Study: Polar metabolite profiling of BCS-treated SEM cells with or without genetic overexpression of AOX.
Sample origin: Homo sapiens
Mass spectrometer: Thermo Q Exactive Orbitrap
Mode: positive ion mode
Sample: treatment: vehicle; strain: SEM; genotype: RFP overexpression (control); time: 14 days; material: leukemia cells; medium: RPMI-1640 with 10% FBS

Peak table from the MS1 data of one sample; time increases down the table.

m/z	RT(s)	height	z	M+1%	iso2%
307.076	620	4.1e4	-	-	-
277.102	622	6.7e5	-	-	-
324.091	622	5.3e5	-	-	-
247.092	622	4.6e5	-	-	-
319.075	622	4.0e5	-	-	-
216.086	622	3.8e5	-	-	-
232.081	622	3.1e5	-	-	-
257.076	622	2.8e5	-	-	-
164.103	622	2.7e5	-	-	-
303.081	622	2.7e5	-	-	-
322.075	622	2.4e5	-	-	-
368.080	622	2.2e5	-	-	-
185.091	622	2.1e5	-	-	-
289.054	622	2.1e5	-	-	-
296.096	622	2.1e5	-	-	-
295.112	622	2.0e5	-	-	-
154.074	622	2.0e5	-	-	-
276.118	622	2.0e5	-	-	-
365.066	622	1.9e5	-	-	-
259.092	622	1.9e5	-	-	-
260.076	622	1.8e5	-	-	-
213.086	622	1.6e5	-	-	-
332.059	622	1.4e5	-	-	-
206.065	622	1.3e5	-	-	-
233.076	622	1.3e5	-	-	-
306.080	622	1.1e5	-	-	-
597.997	622	1.0e5	-	-	-
415.007	622	8.8e4	-	-	-
141.066	622	8.4e4	-	-	-
304.065	622	8.2e4	-	-	-
248.123	622	8.1e4	-	-	-
527.050	622	7.5e4	-	-	-
148.096	622	7.2e4	-	-	-
424.087	622	6.8e4	-	-	-
367.003	622	6.1e4	-	-	-
186.196	622	6.0e4	-	-	-
431.381	622	5.4e4	-	-	-
107.070	622	5.2e4	-	-	-
292.113	622	4.9e4	-	-	-
158.081	622	4.8e4	-	-	-
114.055	622	4.5e4	-	-	-
155.045	622	4.5e4	-	-	-
757.079	623	2.9e5	1	25	-
235.092	623	1.4e5	-	-	-
88.112	625	2.2e5	-	-	-
414.075	625	7.2e4	-	-	-
318.078	625	4.0e4	-	-	-
209.003	627	1.4e5	-	-	-
277.138	627	9.6e4	-	-	-
347.165	627	6.8e4	-	-	-
262.150	627	5.6e4	-	-	-
204.134	627	5.4e4	-	-	-
187.071	628	8.1e4	-	-	-
252.992	628	8.1e4	-	-	-
268.102	630	5.5e4	-	-	-
232.140	631	1.6e5	-	-	-
349.052	631	4.9e4	-	-	-
146.165	633	4.9e5	1	7	-
390.062	633	2.1e5	1	17	-
129.138	633	1.2e5	-	-	-
142.026	634	1.0e5	-	-	-
89.107	634	9.4e4	-	-	-
92.070	634	4.6e4	-	-	-
221.003	634	4.2e4	-	-	-
258.109	636	3.7e5	-	-	-
249.107	636	3.5e5	-	-	-
221.076	636	2.8e5	-	-	-
278.086	636	2.4e5	-	-	-
434.932	636	2.3e5	-	-	-
321.091	636	2.3e5	-	-	-
232.081	636	1.4e5	-	-	-
185.091	636	1.4e5	-	-	-
259.091	636	6.7e4	-	-	-
176.139	636	5.5e4	-	-	-
203.066	636	5.0e4	-	-	-
262.102	637	1.6e5	1	26	-
250.050	637	6.7e4	-	-	-
402.031	637	5.1e4	-	-	-
110.071	639	6.4e4	-	-	-
264.047	639	5.3e4	-	-	-
246.000	639	4.9e4	-	-	-
406.035	639	4.8e4	-	-	-
130.122	639	4.1e4	-	-	-
232.042	640	4.6e5	1	5	-
335.072	640	3.5e5	1	9	-
234.076	640	3.0e5	-	-	-
184.066	640	2.0e5	-	-	-
214.032	640	1.6e5	-	-	-
245.112	640	1.6e5	-	-	-
357.053	640	9.1e4	-	-	-
244.066	640	9.0e4	-	-	-
319.159	640	8.1e4	-	-	-
70.065	640	7.3e4	-	-	-
164.084	640	6.7e4	-	-	-
285.093	640	6.6e4	-	-	-
280.065	640	4.8e4	-	-	-
281.029	642	2.9e5	-	-	-
248.087	642	2.3e5	-	-	-
184.065	642	1.7e5	-	-	-
184.081	642	1.4e5	-	-	-
391.099	642	1.4e5	-	-	-
475.093	642	1.3e5	-	-	-
383.114	642	1.3e5	-	-	-
261.120	642	9.4e4	-	-	-
283.018	642	8.9e4	-	-	-
301.015	642	8.5e4	-	-	-
233.026	642	8.2e4	-	-	-
347.057	642	7.4e4	-	-	-
365.008	642	7.3e4	-	-	-
386.144	642	6.1e4	-	-	-
243.026	642	6.1e4	-	-	-
387.069	642	5.9e4	-	-	-
354.037	642	5.7e4	-	-	-
297.002	642	5.1e4	-	-	-
307.025	642	4.9e4	-	-	-
390.103	642	4.8e4	-	-	-
219.026	642	4.5e4	-	-	-
385.001	642	4.5e4	-	-	-
263.049	642	4.1e4	-	-	-
290.145	643	3.1e5	1	8	-
230.026	643	1.9e5	-	-	-
337.029	643	1.6e5	-	-	-
338.075	643	1.5e5	-	-	-
398.991	643	7.3e4	-	-	-
868.129	643	6.0e4	-	-	-
386.990	643	5.5e4	-	-	-
337.060	643	4.5e4	-	-	-
184.087	643	4.2e4	-	-	-
184.048	645	3.7e5	-	-	-
369.051	645	1.3e5	-	-	-
245.056	645	5.1e4	-	-	-
198.097	645	4.6e4	-	-	-
299.036	646	3.7e5	1	12	-
347.070	646	1.1e5	-	-	-
315.010	646	9.4e4	-	-	-
262.139	646	8.7e4	-	-	-
329.060	646	4.5e4	-	-	-
289.052	646	4.1e4	-	-	-
277.054	648	1.5e5	-	-	-
142.948	648	1.1e5	-	-	-
164.128	648	1.0e5	-	-	-
304.160	648	6.4e4	-	-	-
322.111	649	1.3e5	-	-	-
389.128	652	4.7e4	-	-	-
447.065	654	1.5e5	-	-	-
324.057	654	6.1e4	-	-	-
414.949	656	6.8e4	-	-	-
268.966	656	6.2e4	-	-	-
436.930	656	4.1e4	-	-	-
132.065	657	3.0e5	-	-	-
231.097	657	2.0e5	-	-	-
278.086	657	1.8e5	-	-	-
340.085	657	1.6e5	-	-	-
249.107	657	1.4e5	-	-	-
247.092	657	6.6e4	-	-	-
216.086	657	6.3e4	-	-	-
294.081	657	6.2e4	-	-	-
261.071	657	6.2e4	-	-	-
319.075	657	6.1e4	-	-	-
200.041	657	5.8e4	-	-	-
276.154	657	5.5e4	-	-	-
392.967	657	5.1e4	-	-	-
367.003	657	5.1e4	-	-	-
296.096	657	5.1e4	-	-	-
304.065	657	4.8e4	-	-	-
461.000	657	4.6e4	-	-	-
213.087	657	4.6e4	-	-	-
395.996	657	4.5e4	-	-	-
259.092	657	4.2e4	-	-	-
252.992	659	3.7e5	-	-	-
181.008	659	2.6e5	-	-	-
367.095	659	2.5e5	1	14	-
389.078	659	2.1e5	-	-	-
205.081	659	1.1e5	-	-	-
482.995	659	1.0e5	-	-	-
468.998	659	7.0e4	-	-	-
165.051	659	6.0e4	-	-	-
454.996	659	6.0e4	-	-	-
313.028	659	5.9e4	-	-	-
322.075	659	4.7e4	-	-	-
360.138	659	4.6e4	-	-	-
246.984	660	2.8e5	-	-	-
313.065	660	2.2e5	-	-	-
442.061	660	1.9e5	-	-	-
349.085	660	1.9e5	-	-	-
447.016	660	1.4e5	-	-	-
273.036	660	1.4e5	-	-	-
331.075	660	1.3e5	-	-	-
334.075	660	8.4e4	-	-	-
303.081	660	8.2e4	-	-	-
190.034	660	7.3e4	-	-	-
462.990	660	6.4e4	-	-	-
226.055	662	6.4e5	-	-	-
365.080	662	3.7e5	1	14	-
160.075	662	1.0e5	-	-	-
208.045	662	5.5e4	-	-	-
254.086	662	5.1e4	-	-	-
489.083	662	5.0e4	-	-	-
260.196	662	4.5e4	-	-	-
611.019	662	4.2e4	-	-	-
759.966	663	1.4e5	-	-	-
629.942	663	4.6e4	-	-	-
589.041	665	1.8e5	1	21	-
753.961	665	1.3e5	-	-	-
184.082	665	5.6e4	-	-	-
231.097	666	1.6e5	-	-	-
247.093	666	6.7e4	-	-	-
367.003	666	5.3e4	-	-	-
410.022	666	4.4e4	-	-	-
627.943	668	2.4e5	1	25	-
746.093	668	1.2e5	1	31	-
567.058	668	1.1e5	-	-	-
97.028	668	1.1e5	-	-	-
194.084	668	8.8e4	-	-	-
911.998	668	8.4e4	-	-	-
97.027	668	6.7e4	-	-	-
525.028	668	5.8e4	-	-	-
760.968	668	4.8e4	1	58	-
589.006	669	3.7e5	1	28	18
546.998	669	2.0e5	1	27	21
139.018	669	1.2e5	-	-	-
382.076	669	1.2e5	-	-	-
567.966	669	1.2e5	-	-	-
97.991	669	9.0e4	-	-	-
545.951	669	7.8e4	-	-	-
586.973	669	6.4e4	-	-	-
648.067	669	5.0e4	-	-	-
429.037	669	4.9e4	-	-	-
560.921	669	4.4e4	-	-	-
348.068	671	2.7e5	1	11	-
551.951	671	1.5e5	1	29	18
191.066	671	1.5e5	-	-	-
508.031	671	8.7e4	-	-	-
266.087	671	5.9e4	-	-	-
457.302	671	4.2e4	-	-	-
391.042	672	2.4e5	1	14	-
426.989	672	5.4e4	-	-	-
281.098	672	5.0e4	-	-	-
159.040	677	2.1e5	-	-	-
706.008	677	1.3e5	1	35	-
222.107	677	1.2e5	-	-	-
364.063	677	7.6e4	-	-	-
88.039	677	6.9e4	-	-	-
116.034	677	5.1e4	-	-	-
395.997	677	4.8e4	-	-	-
589.949	677	4.6e4	-	-	-
538.083	677	4.4e4	-	-	-
215.006	678	1.1e5	-	-	-
303.046	678	1.1e5	-	-	-
175.180	678	9.9e4	-	-	-
375.112	681	1.0e5	-	-	-
319.112	681	8.3e4	-	-	-
362.117	681	6.0e4	-	-	-
482.995	683	4.9e4	-	-	-
744.077	684	6.9e4	-	-	-
252.992	686	1.9e5	-	-	-
175.144	686	1.5e5	-	-	-
597.997	686	4.1e4	-	-	-
343.052	688	6.3e5	1	12	8
631.165	688	3.5e5	1	27	-
363.149	688	1.5e5	-	-	-
408.159	688	8.4e4	-	-	-
287.086	688	8.3e4	-	-	-
158.044	688	5.5e4	-	-	-
157.170	689	7.1e4	-	-	-
330.028	689	4.7e4	-	-	-
181.008	691	2.2e5	-	-	-
404.023	692	1.7e5	-	-	-
89.107	692	5.8e4	-	-	-
290.145	694	8.3e4	-	-	-
706.649	694	4.6e4	-	-	-
427.097	695	4.9e4	-	-	-
188.175	697	5.9e5	1	11	-
146.165	697	2.0e5	-	-	-
706.075	697	1.4e5	-	-	-
484.274	697	1.1e5	1	29	-
705.933	697	1.1e5	-	-	-
618.318	697	8.3e4	-	-	-
232.042	697	4.5e4	-	-	-
203.150	698	5.0e5	1	9	-
243.964	698	7.1e4	-	-	-
129.138	698	6.1e4	-	-	-
537.037	698	4.3e4	-	-	-
648.130	700	8.1e4	-	-	-
645.126	701	2.2e5	1	24	-
618.193	701	1.1e5	-	-	-
231.097	701	4.2e4	-	-	-
126.055	703	6.9e4	-	-	-
340.078	703	5.7e4	-	-	-
618.443	703	5.7e4	-	-	-
163.079	703	5.4e4	-	-	-
174.997	704	1.6e5	-	-	-
211.018	704	1.1e5	-	-	-
364.097	704	9.2e4	-	-	-
255.008	704	8.3e4	-	-	-
193.008	704	6.4e4	-	-	-
740.005	704	5.7e4	-	-	-
347.070	706	1.8e5	-	-	-
238.037	708	7.3e4	-	-	-
233.026	708	4.5e4	-	-	-
164.066	709	1.9e5	-	-	-
617.817	709	1.0e5	-	-	-
617.691	709	5.5e4	-	-	-
123.040	711	2.8e5	-	-	-
617.942	711	1.7e5	-	-	-
195.025	711	1.5e5	-	-	-
366.064	711	7.5e4	-	-	-
706.505	711	7.0e4	-	-	-
236.051	711	5.6e4	-	-	-
247.055	711	4.5e4	-	-	-
205.154	712	5.0e4	-	-	-
613.153	714	3.2e5	1	25	12
616.156	714	1.0e5	1	26	-
164.103	714	1.0e5	-	-	-
590.087	714	9.2e4	-	-	-
635.137	714	4.6e4	-	-	-
82.013	714	4.5e4	-	-	-
134.966	714	4.4e4	-	-	-
277.102	715	1.5e5	-	-	-
433.037	715	7.8e4	-	-	-
259.092	715	4.8e4	-	-	-
322.075	717	3.1e5	1	9	-
428.081	717	3.0e5	1	18	-
410.071	717	1.1e5	-	-	-
619.160	717	9.9e4	-	-	-
248.076	717	9.8e4	-	-	-
427.085	717	7.1e4	-	-	-
454.095	718	1.2e5	-	-	-
746.093	718	9.8e4	1	27	-
830.670	718	5.6e4	-	-	-
278.086	718	5.1e4	-	-	-
142.938	720	1.9e5	-	-	-
262.887	720	1.0e5	-	-	-
164.920	720	6.9e4	-	-	-
263.087	721	2.7e5	-	-	-
175.180	721	9.1e4	-	-	-
244.023	721	4.2e4	-	-	-
249.071	723	1.7e5	-	-	-
618.067	723	1.4e5	-	-	-
245.076	723	1.1e5	-	-	-
215.080	723	8.4e4	-	-	-
621.933	724	8.4e4	-	-	-
522.929	724	5.3e4	-	-	-
340.061	724	5.3e4	-	-	-
626.888	724	4.8e4	-	-	-
364.097	726	1.5e5	-	-	-
412.106	726	8.9e4	-	-	-
621.187	726	7.4e4	-	-	-
561.965	726	4.3e4	-	-	-
384.075	727	3.7e5	1	12	-
389.030	727	2.1e5	1	15	-
523.970	727	2.1e5	1	25	-
524.954	727	8.4e4	-	-	-
528.925	727	7.6e4	1	35	-
97.028	727	7.1e4	-	-	-
830.419	727	6.2e4	-	-	-
97.026	727	5.5e4	-	-	-
547.971	729	4.5e5	1	27	16
444.029	729	3.1e5	1	13	-
506.957	729	1.7e5	-	-	-
563.945	729	6.7e4	-	-	-
990.909	729	5.8e4	-	-	-
568.091	729	5.0e4	-	-	-
569.950	729	4.6e4	-	-	-
370.095	731	1.0e5	-	-	-
405.005	731	9.9e4	-	-	-
416.984	731	8.6e4	-	-	-
528.939	731	8.5e4	-	-	-
830.586	731	7.7e4	-	-	-
261.992	731	4.5e4	-	-	-
706.648	731	4.4e4	-	-	-
417.968	732	1.9e5	-	-	-
310.007	732	1.0e5	-	-	-
439.937	732	8.6e4	-	-	-
292.981	732	7.0e4	-	-	-
698.964	732	6.5e4	-	-	-
372.033	732	6.2e4	-	-	-
256.029	734	1.3e5	-	-	-
297.055	734	1.2e5	-	-	-
375.051	734	5.3e4	-	-	-
466.011	734	4.6e4	-	-	-
166.071	735	5.5e5	-	-	-
505.068	735	5.0e5	-	-	-
132.065	735	2.9e5	-	-	-
156.076	735	2.2e5	-	-	-
262.050	735	2.2e5	-	-	-
147.076	735	2.1e5	-	-	-
327.077	735	1.3e5	-	-	-
185.092	735	1.1e5	-	-	-
172.116	735	1.0e5	-	-	-
415.008	735	7.6e4	-	-	-
367.003	735	6.5e4	-	-	-
422.034	735	6.3e4	-	-	-
206.055	735	6.1e4	-	-	-
240.142	735	5.6e4	-	-	-
129.066	735	5.3e4	-	-	-
160.075	735	4.3e4	-	-	-
286.052	735	4.2e4	-	-	-
274.040	735	4.2e4	-	-	-
228.122	735	4.0e4	-	-	-
